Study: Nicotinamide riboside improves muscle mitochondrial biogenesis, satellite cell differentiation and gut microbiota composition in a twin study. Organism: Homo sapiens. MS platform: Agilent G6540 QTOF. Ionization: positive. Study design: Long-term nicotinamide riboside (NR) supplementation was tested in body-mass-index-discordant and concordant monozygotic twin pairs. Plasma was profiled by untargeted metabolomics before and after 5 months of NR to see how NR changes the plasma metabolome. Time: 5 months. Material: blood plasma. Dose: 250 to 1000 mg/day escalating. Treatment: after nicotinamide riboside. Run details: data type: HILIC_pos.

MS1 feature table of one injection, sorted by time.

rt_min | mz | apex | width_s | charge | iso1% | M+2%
11.19 | 89.060 | 6.2e2 | 20 | - | - | -
11.19 | 176.144 | 4.2e2 | 8 | - | - | -
11.20 | 218.077 | 7.1e2 | 13 | - | - | -
11.20 | 172.133 | 4.6e2 | 12 | - | - | -
11.20 | 209.159 | 4.3e2 | 7 | - | - | -
11.21 | 230.175 | 7.7e2 | 9 | - | - | -
11.21 | 356.192 | 4.1e2 | 7 | - | - | -
11.21 | 341.132 | 3.7e2 | 7 | - | - | -
11.22 | 237.231 | 6.4e2 | 4 | - | - | -
11.22 | 396.355 | 5.4e2 | 21 | - | - | -
11.22 | 251.157 | 4.1e2 | 15 | - | - | -
11.22 | 251.249 | 3.8e2 | 4 | - | - | -
11.23 | 239.149 | 1.1e3 | 15 | - | - | -
11.23 | 290.283 | 7.3e2 | 4 | - | - | -
11.24 | 181.169 | 6.3e2 | 12 | - | - | -
11.24 | 760.578 | 4.9e2 | 45 | 1 | 66 | -
11.24 | 225.192 | 3.8e2 | 4 | - | - | -
11.24 | 341.352 | 3.7e2 | 5 | - | - | -
11.25 | 257.222 | 8.7e2 | 13 | - | - | -
11.25 | 145.076 | 8.6e2 | 9 | - | - | -
11.25 | 252.123 | 3.7e2 | 5 | - | - | -
11.26 | 289.293 | 5.6e2 | 12 | - | - | -
11.26 | 211.169 | 5.0e2 | 9 | - | - | -
11.26 | 290.286 | 4.5e2 | 4 | - | - | -
11.27 | 137.071 | 8.2e2 | 5 | - | - | -
11.27 | 454.372 | 5.7e2 | 17 | - | - | -
11.27 | 110.060 | 4.3e2 | 26 | - | - | -
11.27 | 107.070 | 4.0e2 | 21 | - | - | -
11.27 | 131.961 | 3.8e2 | 4 | - | - | -
11.28 | 484.380 | 5.5e2 | 9 | - | - | -
11.28 | 255.208 | 5.3e2 | 4 | - | - | -
11.29 | 347.314 | 6.2e2 | 38 | - | - | -
11.29 | 352.320 | 5.9e2 | 12 | - | - | -
11.29 | 572.455 | 5.3e2 | 12 | - | - | -
11.29 | 182.137 | 3.7e2 | 6 | - | - | -
11.30 | 351.329 | 9.2e2 | 23 | - | - | -
11.30 | 147.984 | 6.7e2 | 14 | - | - | -
11.30 | 240.196 | 6.2e2 | 12 | - | - | -
11.30 | 547.400 | 5.8e2 | 10 | - | - | -
11.30 | 237.168 | 4.0e2 | 7 | - | - | -
11.31 | 193.142 | 9.5e2 | 14 | - | - | -
11.31 | 234.097 | 6.5e2 | 20 | - | - | -
11.31 | 300.201 | 6.3e2 | 16 | - | - | -
11.31 | 223.216 | 6.0e2 | 11 | - | - | -
11.31 | 169.086 | 5.8e2 | 26 | - | - | -
11.31 | 266.221 | 5.8e2 | 11 | - | - | -
11.31 | 297.241 | 5.7e2 | 20 | - | - | -
11.31 | 258.208 | 5.3e2 | 15 | - | - | -
11.31 | 288.252 | 4.9e2 | 9 | - | - | -
11.31 | 308.265 | 4.8e2 | 4 | - | - | -
11.31 | 251.153 | 4.5e2 | 16 | - | - | -
11.31 | 542.432 | 4.3e2 | 14 | - | - | -
11.32 | 272.258 | 5.4e2 | 10 | - | - | -
11.32 | 341.356 | 4.4e2 | 16 | - | - | -
11.32 | 335.279 | 4.2e2 | 10 | - | - | -
11.32 | 452.355 | 3.8e2 | 10 | - | - | -
11.33 | 334.305 | 7.1e2 | 5 | - | - | -
11.33 | 244.264 | 6.5e2 | 5 | - | - | -
11.33 | 64.927 | 4.6e2 | 8 | - | - | -
11.34 | 782.567 | 5.5e2 | 19 | - | - | -
11.34 | 176.143 | 5.4e2 | 8 | - | - | -
11.34 | 272.220 | 4.4e2 | 4 | - | - | -
11.34 | 170.154 | 4.1e2 | 10 | - | - | -
11.34 | 341.131 | 4.0e2 | 8 | - | - | -
11.35 | 279.160 | 8.6e2 | 8 | - | - | -
11.35 | 213.144 | 7.3e2 | 13 | - | - | -
11.35 | 349.293 | 6.2e2 | 7 | - | - | -
11.35 | 344.224 | 5.1e2 | 7 | - | - | -
11.35 | 199.179 | 4.6e2 | 11 | - | - | -
11.35 | 226.124 | 4.6e2 | 11 | - | - | -
11.35 | 708.510 | 3.9e2 | 34 | - | - | -
11.35 | 200.129 | 3.8e2 | 10 | - | - | -
11.36 | 257.222 | 9.5e2 | 13 | - | - | -
11.36 | 337.326 | 8.0e2 | 73 | - | - | -
11.36 | 200.165 | 6.1e2 | 45 | - | - | -
11.36 | 408.329 | 5.3e2 | 7 | - | - | -
11.36 | 356.075 | 4.3e2 | 7 | - | - | -
11.36 | 198.185 | 3.8e2 | 5 | - | - | -
11.37 | 758.569 | 7.0e2 | 21 | 1 | 52 | -
11.37 | 164.143 | 5.8e2 | 12 | - | - | -
11.37 | 119.090 | 4.5e2 | 7 | - | - | -
11.37 | 563.467 | 4.0e2 | 16 | - | - | -
11.38 | 239.147 | 8.8e2 | 4 | - | - | -
11.38 | 175.145 | 5.1e2 | 4 | - | - | -
11.38 | 318.315 | 4.6e2 | 6 | - | - | -
11.38 | 126.110 | 4.2e2 | 10 | - | - | -
11.39 | 601.470 | 6.2e2 | 37 | - | - | -
11.39 | 676.677 | 4.9e2 | 48 | - | - | -
11.39 | 453.349 | 4.9e2 | 7 | - | - | -
11.39 | 228.228 | 4.0e2 | 9 | - | - | -
11.40 | 227.173 | 1.7e3 | 43 | - | - | -
11.40 | 139.050 | 9.3e2 | 27 | - | - | -
11.40 | 243.135 | 6.7e2 | 7 | - | - | -
11.40 | 171.149 | 5.1e2 | 20 | - | - | -
11.40 | 172.170 | 4.9e2 | 32 | - | - | -
11.42 | 394.164 | 7.4e2 | 18 | - | - | -
11.42 | 336.274 | 4.7e2 | 3 | - | - | -
11.43 | 378.324 | 9.2e2 | 53 | - | - | -
11.43 | 406.202 | 5.5e2 | 24 | - | - | -
11.43 | 167.153 | 5.2e2 | 19 | - | - | -
